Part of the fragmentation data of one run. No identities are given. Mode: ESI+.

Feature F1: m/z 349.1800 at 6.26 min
89.0592 14
97.1005 16
109.1065 16
161.1271 14
179.0779 8
179.1823 16
210.1203 11
306.2146 9
307.2367 9
324.2305 7
349.1755 100

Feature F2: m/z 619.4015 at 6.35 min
89.0595 6
118.0944 6
133.0836 8
167.1047 4
221.1372 13
225.9376 7
227.9276 4
228.9080 6
238.2333 7
246.9122 7
248.9238 6
272.9351 7
281.2570 6
282.1954 4
283.2599 4
288.9293 7
315.0587 4
327.2032 4
333.0063 4
343.2246 7
365.2836 4
383.1817 4
393.9681 4
415.9844 4
455.9859 4
457.2809 5
457.9837 5
477.9901 4
501.2885 5
512.0105 4
540.0110 4
558.3338 4
559.3717 4
578.1734 4
617.3060 4
619.4079 100

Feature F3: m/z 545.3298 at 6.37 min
124.0774 10
125.0955 10
164.0768 13
175.1563 11
178.1114 7
191.1491 8
217.1172 11
220.9045 6
221.1367 6
247.1355 9
265.1916 6
295.1966 11
335.2593 11
363.1720 9
378.3259 9
419.3353 15
461.3331 9
487.3198 14
529.3986 7
543.1121 5
545.3260 100

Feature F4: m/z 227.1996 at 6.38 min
97.1024 39
116.1064 43
124.1214 39
163.1059 38
181.1195 32
186.9602 57
191.1899 49
194.1999 14
209.1565 44
227.1975 100

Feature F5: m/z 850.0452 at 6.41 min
87.0451 4
95.0451 3
161.0364 4
212.9092 3
221.9592 3
226.9208 3
227.9263 3
266.9218 3
272.9179 3
296.8661 3
299.9226 6
319.9337 8
328.9588 5
359.9387 4
363.2205 3
388.9865 3
411.9474 6
431.9394 6
440.9700 4
451.9548 4
481.0165 3
523.9496 3
543.9400 3
563.9606 5
637.3631 4
675.9622 7
675.9928 5
676.9970 3
677.4341 3
695.9874 3
734.3588 3
807.9967 100
808.9962 13
810.0022 5
810.0424 6
850.0445 29

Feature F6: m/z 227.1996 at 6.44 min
97.0636 72
98.0200 96
101.0562 57
101.0927 97
167.1436 84
175.1113 68
183.1046 95
191.1757 100
209.1880 88
211.1442 55
227.1968 76

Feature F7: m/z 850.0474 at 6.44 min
155.0042 6
193.9988 3
199.0900 3
199.1699 3
210.9125 3
215.1809 3
221.1439 3
223.1598 3
227.1367 5
228.8995 3
246.9189 3
248.9090 3
297.9597 4
319.9293 5
330.9947 3
368.9892 3
371.2249 3
411.9413 3
425.2553 3
451.9471 3
460.9974 3
462.9873 4
523.9557 4
543.9510 3
544.9337 3
547.2695 4
563.9637 7
564.1523 4
564.9717 5
675.9797 14
676.9728 4
695.9850 3
763.4749 3
808.0003 100
809.0057 16
850.0519 21

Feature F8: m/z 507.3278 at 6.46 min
144.0666 5
151.1122 4
152.0801 4
159.1205 3
213.1432 3
223.0318 2
223.9958 1
227.1276 4
243.0937 3
251.9379 4
259.1087 1
280.1893 2
295.1337 4
297.1680 3
309.2793 11
333.2713 1
334.1887 4
338.2090 3
339.1645 5
353.2816 4
382.2276 3
383.1884 3
385.2763 4
404.3847 5
411.3516 3
421.2184 7
422.2227 4
443.0524 2
454.1804 2
455.3603 4
487.3003 2
488.3940 1
489.3693 5
490.3705 2
505.3350 9
507.3254 100

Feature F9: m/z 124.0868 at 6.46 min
86.0415 4
124.0875 100

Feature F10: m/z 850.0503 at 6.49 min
113.0622 6
125.1035 7
161.1153 7
192.0984 7
228.9069 6
230.9272 14
235.9767 6
249.9021 10
254.9826 7
267.2704 7
271.0774 6
283.2614 9
289.1525 6
307.1720 6
321.1282 8
327.1884 6
385.1976 7
441.0023 6
444.3338 7
452.9426 10
469.0414 6
529.3102 6
543.3298 7
545.2843 14
546.1788 6
563.9742 10
573.3046 9
655.9853 6
673.3437 7
675.9655 20
676.9954 7
808.0020 100
808.9995 22
847.5007 6
848.0386 9
850.0446 65

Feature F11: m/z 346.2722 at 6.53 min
95.0867 100
215.2070 57
242.1085 60
242.2350 74
265.1211 56
274.1160 23
285.2433 48
298.2299 62
331.2771 60
344.2792 71

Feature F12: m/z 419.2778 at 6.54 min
232.0807 10
285.1582 10
291.1867 8
303.1639 8
315.2070 13
344.9372 8
353.1608 11
377.1913 12
380.0816 10
395.4013 4
398.1707 12
417.3808 12
419.2781 100

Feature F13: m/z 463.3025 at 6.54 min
89.0619 9
107.0686 10
111.1195 11
200.1138 3
203.1819 12
215.1452 11
223.1691 11
299.1561 14
314.2717 7
320.3052 7
333.1775 6
345.2647 7
359.2412 4
367.1732 16
367.3697 3
377.1754 9
405.2550 18
420.1952 17
425.2517 6
461.2497 7
463.3022 100

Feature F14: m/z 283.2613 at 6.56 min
112.1223 40
123.1159 40
149.1288 53
163.1492 83
169.1193 30
181.1656 38
185.1419 44
185.2089 13
193.1668 48
225.0574 19
242.2774 34
243.2307 74
244.2487 8
247.2430 28
265.2464 65
283.2595 100

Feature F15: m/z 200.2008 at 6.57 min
84.0793 100
163.1423 51
185.1108 65

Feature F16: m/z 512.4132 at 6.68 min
89.0614 13
111.1174 4
113.1348 4
127.1502 4
133.0857 20
151.0943 3
169.1928 6
177.1102 18
178.1131 3
221.1432 10
225.0912 3
240.2414 2
249.1780 3
257.2422 8
258.2440 4
262.0846 2
283.1725 4
283.2621 3
297.2271 2
301.2767 6
312.2816 2
314.2293 4
327.1883 7
327.2048 8
341.2774 3
370.2849 3
370.3166 5
388.2076 2
408.3438 3
451.3358 8
452.3749 10
458.3312 3
495.3027 2
495.3838 82
496.3853 32
512.4070 100

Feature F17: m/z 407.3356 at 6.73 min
123.1151 27
139.0468 39
187.1422 34
190.9775 26
209.7770 41
239.1445 49
239.2417 100
251.1174 30
259.1630 34
299.1880 29
326.2711 37
365.2070 15
373.2000 25
380.2224 32
390.2716 40
405.1429 12
405.2160 19
405.3022 18
407.3311 62

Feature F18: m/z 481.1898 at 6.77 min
121.9594 6
147.1130 7
180.0046 7
180.0523 5
196.0238 6
205.0172 14
211.1284 5
229.2068 2
244.9472 5
253.1948 5
283.1750 11
284.9777 4
297.1621 4
306.1774 6
311.1724 6
322.2736 9
335.1062 6
339.2990 5
355.1836 8
359.1731 8
375.2179 8
399.2401 14
401.2348 100
402.2394 11
403.2321 7
419.2508 8
441.3219 3
442.1682 6
451.9729 2
466.3854 4
478.1650 2
478.3126 3

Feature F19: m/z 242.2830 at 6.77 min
102.0864 9
163.1477 12
223.1333 13
223.2100 7
242.2807 100

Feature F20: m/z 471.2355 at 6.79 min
89.0588 3
107.0727 4
141.1673 4
177.1143 5
178.1193 2
189.0129 2
195.1212 22
196.1263 3
213.1560 2
264.2676 2
281.1890 3
296.1707 2
303.2232 2
309.2860 4
313.2126 2
325.2780 2
327.1645 1
331.1766 1
348.2486 2
351.2846 2
371.2997 2
390.3034 1
391.3397 48
392.2798 1
392.3396 17
393.3210 1
393.3615 2
401.2222 1
451.3576 2
452.2437 2
453.3509 1
455.3571 2
469.1790 1
469.3133 2
471.2341 100

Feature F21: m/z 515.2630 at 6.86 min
133.0681 2
133.0858 5
141.1558 1
153.0768 2
168.9930 3
189.1276 3
191.1017 2
221.1311 2
221.2298 1
239.1497 3
249.2515 1
253.1603 2
255.2162 2
270.2984 2
283.1449 2
283.1767 2
283.2667 2
317.1484 3
329.2274 3
331.1665 2
333.1799 1
371.2733 1
393.3285 1
411.1625 2
411.3003 1
413.1780 2
417.3751 2
435.2910 2
435.3604 15
436.3073 2
436.3776 2
437.3666 1
495.3060 2
501.4233 2
513.3536 9
515.2565 100

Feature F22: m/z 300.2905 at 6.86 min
119.0811 18
136.1200 12
161.1320 9
173.1412 10
175.1428 6
184.1319 8
221.2171 2
239.2354 9
240.2365 10
243.0631 9
246.2293 9
255.2544 9
265.2477 6
268.2578 100
268.7950 3
269.2655 29
270.2560 11
280.1167 4
283.2558 6

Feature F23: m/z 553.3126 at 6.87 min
95.0820 5
115.9667 6
133.0846 16
142.9384 4
149.0280 6
172.1355 9
175.0931 6
177.1091 10
181.0958 5
187.1520 6
221.1379 5
234.0639 5
235.1275 5
243.1702 7
283.2608 13
284.2670 4
311.2862 5
330.9649 5
371.2301 12
394.2974 4
395.2238 4
399.2310 6
411.3047 4
413.3204 100
414.3271 44
415.3246 11
429.4658 5
442.2587 4
493.2740 11
494.2814 12
495.2781 13
509.2280 7
515.2772 5
523.8702 7
551.3437 5
551.3748 7

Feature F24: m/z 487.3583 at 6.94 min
89.0590 7
131.0707 3
133.0870 3
171.1375 3
173.1295 2
207.0488 3
210.9642 2
263.0355 2
283.2425 4
319.1044 8
327.2076 2
329.1794 3
345.1993 3
346.1998 2
363.2352 2
366.1899 2
375.1667 11
376.1712 3
385.2118 2
391.3362 3
407.1438 2
408.3698 4
410.1525 2
423.1628 2
431.1990 2
431.2267 2
432.2217 2
433.2215 2
443.1715 2
448.1585 3
450.1932 2
470.3224 2
470.3760 2
485.2703 6
485.3102 4
487.3543 100

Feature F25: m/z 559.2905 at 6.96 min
89.0598 1
95.0937 1
133.0836 4
134.0903 1
137.0934 2
159.0835 2
175.0990 1
177.1121 8
195.1259 1
208.1392 1
223.1498 1
239.0857 1
239.1523 1
239.2406 1
259.1402 1
271.1718 1
283.1739 3
284.1734 2
285.1802 1
285.2768 2
311.1922 2
329.3088 3
333.1570 1
391.2808 2
439.3253 2
446.2907 1
451.3030 1
455.3368 3
467.2988 1
479.3958 24
480.3962 8
481.4024 2
497.4143 2
557.2879 1
557.3621 2
559.2888 100

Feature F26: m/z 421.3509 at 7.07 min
95.0819 10
97.0992 9
133.0857 53
151.1068 10
177.1123 33
183.2099 6
189.0872 6
195.1160 5
213.1805 10
226.1721 8
239.1486 100
240.1494 16
255.2457 12
257.2398 7
271.2649 10
281.1165 5
308.2943 10
339.2844 100
340.2904 33
341.2930 6
342.2893 6
379.2120 9
401.3368 5
419.2244 9

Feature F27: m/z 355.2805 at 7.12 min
101.0450 6
132.0854 6
133.0980 5
187.1116 4
196.0664 3
235.1118 3
245.2234 8
246.2182 3
263.2413 6
267.0187 2
271.0973 4
293.2036 4
309.9702 5
313.2901 3
331.3009 12
332.7307 1
335.2972 1
337.2752 4
338.3577 4
340.3618 4
353.2665 16
353.3030 4
355.2794 100

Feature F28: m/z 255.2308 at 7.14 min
85.9205 3
97.0554 16
97.0972 17
139.1134 27
143.1138 21
149.1355 14
157.1152 22
162.1291 17
171.1352 4
187.9956 25
195.0890 12
219.2067 41
220.2032 19
237.2222 100
238.2346 15

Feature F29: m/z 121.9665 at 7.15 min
105.7481 4
121.9650 100

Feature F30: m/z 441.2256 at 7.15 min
83.0494 4
89.0630 5
90.0634 6
119.0890 6
127.1424 6
151.0958 20
177.1066 4
187.1552 9
191.1756 11
203.1687 4
205.1905 4
231.0452 4
239.0926 7
242.2804 4
249.1749 6
257.0775 1
275.2336 4
309.2882 4
328.1543 2
361.2725 3
361.3422 7
362.3333 4
365.3016 3
395.1026 2
397.2855 3
423.3049 1
423.3908 3
439.2568 3
439.3082 3
439.3549 5
439.3868 2
441.2257 100

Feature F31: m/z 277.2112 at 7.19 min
164.1003 16
166.0815 53
213.1105 9
238.1156 19
277.2085 100

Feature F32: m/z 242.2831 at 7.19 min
241.1442 9
242.2372 6
242.2834 100

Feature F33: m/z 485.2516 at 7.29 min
89.0575 2
96.0863 2
141.1601 1
189.1286 2
195.1220 4
213.1204 2
226.1579 1
251.0742 1
287.1406 1
289.2614 2
299.0567 2
299.2932 2
315.1789 7
315.2419 2
375.1634 1
375.1866 1
381.1576 1
399.1391 1
405.2757 1
405.3475 3
466.2760 1
483.3452 4
485.2527 100

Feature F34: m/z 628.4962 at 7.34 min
89.0584 13
129.0871 6
133.0901 26
141.1611 10
171.0744 11
177.1087 20
189.1214 8
192.1042 8
199.1681 6
211.1261 8
230.1657 7
238.1240 12
269.2000 7
270.2801 8
283.8272 6
313.1751 8
317.1578 7
335.0169 7
343.1711 8
349.2606 6
371.2104 6
390.3347 10
427.3392 16
443.0633 7
459.3849 6
471.1029 8
486.2716 9
529.2874 10
567.4362 27
568.4057 7
568.4455 6
569.4506 14
579.3326 7
611.4575 30
612.4714 7
628.4904 100

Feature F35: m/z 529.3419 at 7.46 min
85.1001 2
119.0864 2
130.0599 3
133.0899 8
159.0997 2
177.1168 6
178.1103 2
200.0083 3
222.1385 2
239.1496 20
240.1489 4
329.2230 2
333.1897 2
357.3651 2
405.3480 2
409.3227 2
449.3847 100
450.3872 32
451.3979 6

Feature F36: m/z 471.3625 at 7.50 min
175.1214 9
179.1138 11
187.9579 8
220.1265 7
253.1280 8
273.1239 7
312.9184 3
423.3118 5
429.1252 6
431.3080 5
453.2899 8
453.3547 8
469.2984 14
471.3597 100

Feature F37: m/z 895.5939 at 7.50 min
194.0710 7
241.1985 8
283.2552 8
291.1320 8
298.2539 8
307.2834 5
376.9917 10
423.1713 5
442.2541 8
443.0930 6
443.2061 7
455.3459 5
483.3326 8
488.3336 9
507.3687 6
508.3413 8
509.2255 5
519.1249 10
551.3293 5
563.3516 5
573.2986 6
591.4161 5
597.2922 6
617.3348 4
634.4696 7
755.4569 7
807.5334 5
828.0134 8
857.4786 5
875.5425 5
889.2725 9
891.5152 5
892.5105 7
893.5377 9
893.5842 5
895.5938 100

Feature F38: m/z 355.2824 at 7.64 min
97.1013 7
127.1100 8
167.1385 4
181.1224 9
193.1924 6
227.2023 3
230.1333 5
295.1169 5
310.2914 7
313.2902 10
328.1718 5
331.3049 16
332.2952 8
335.2936 4
339.3206 6
353.1796 8
353.2779 24
355.2796 100

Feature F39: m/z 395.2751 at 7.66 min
142.1551 10
159.1226 13
177.0028 12
189.0063 12
257.0831 6
282.2690 9
306.1367 7
307.1273 6
309.1426 11
329.1765 10
330.1960 8
333.1576 6
335.1487 8
337.3470 12
347.1879 16
348.1793 12
350.1790 9
352.1898 11
353.2849 10
359.3104 2
360.3970 13
367.2005 14
372.2097 24
393.0672 7
393.1187 9
393.2292 11
393.2536 12
393.2899 24
395.2788 100

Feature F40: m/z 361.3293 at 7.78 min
85.1030 6
89.0601 27
111.1151 9
133.0825 32
139.1483 4
151.0934 100
152.0973 5
173.1355 7
211.2416 8
267.2700 11
285.2756 4
343.3171 6
352.2308 3
359.0864 4
361.3263 52

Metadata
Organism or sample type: Homo sapiens
Mass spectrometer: maXis
Preparation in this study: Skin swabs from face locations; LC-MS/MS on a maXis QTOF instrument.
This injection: time: day 14, 84 hours after use; treatment: Colgate facial cleanser; material: facial skin swab
Data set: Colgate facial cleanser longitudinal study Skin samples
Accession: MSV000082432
